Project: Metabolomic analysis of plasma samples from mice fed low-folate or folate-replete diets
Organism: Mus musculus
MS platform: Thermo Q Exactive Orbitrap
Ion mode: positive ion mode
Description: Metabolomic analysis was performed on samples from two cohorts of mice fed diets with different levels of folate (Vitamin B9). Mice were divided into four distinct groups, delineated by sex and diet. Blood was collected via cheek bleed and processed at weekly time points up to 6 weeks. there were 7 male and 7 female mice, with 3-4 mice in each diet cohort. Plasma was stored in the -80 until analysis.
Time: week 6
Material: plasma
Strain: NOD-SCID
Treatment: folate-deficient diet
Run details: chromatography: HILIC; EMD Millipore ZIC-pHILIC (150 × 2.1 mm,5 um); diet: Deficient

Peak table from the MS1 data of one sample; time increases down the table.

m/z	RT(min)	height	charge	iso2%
205.057	8.82	6.0e5	-	-
835.602	8.82	5.6e5	-	-
579.150	8.82	5.2e5	-	-
219.026	8.82	4.9e5	-	-
221.063	8.82	4.7e5	-	-
236.073	8.82	4.7e5	-	-
734.567	8.82	3.8e5	-	-
744.441	8.82	3.2e5	-	-
602.189	8.84	1.2e6	-	-
156.069	8.84	9.7e5	-	-
874.693	8.84	7.5e5	-	-
829.434	8.84	5.8e5	-	-
829.119	8.84	5.1e5	-	-
118.094	8.84	3.2e5	-	-
829.170	8.86	9.9e5	-	-
487.181	8.86	8.2e5	-	-
829.221	8.86	6.2e5	-	-
112.087	8.88	9.0e5	-	-
873.626	8.88	6.5e5	-	-
373.067	8.88	5.0e5	-	-
433.331	8.88	4.1e5	-	-
676.174	8.90	1.3e6	-	-
82.052	8.90	8.1e5	-	-
258.122	8.90	7.8e5	-	-
184.073	8.92	1.1e6	-	-
117.076	8.92	1.0e6	-	-
187.070	8.92	8.7e5	-	-
787.963	8.92	7.3e5	-	-
868.730	8.92	6.1e5	-	-
259.025	8.92	5.6e5	-	-
489.181	8.92	5.4e5	-	-
167.092	8.92	5.0e5	-	-
259.107	8.92	4.9e5	-	-
742.187	8.94	1.1e6	-	-
750.201	8.94	1.1e6	-	-
446.158	8.94	1.0e6	-	-
803.407	8.94	8.5e5	-	-
750.487	8.94	8.1e5	-	-
93.045	8.94	5.9e5	-	-
676.083	8.94	5.7e5	-	-
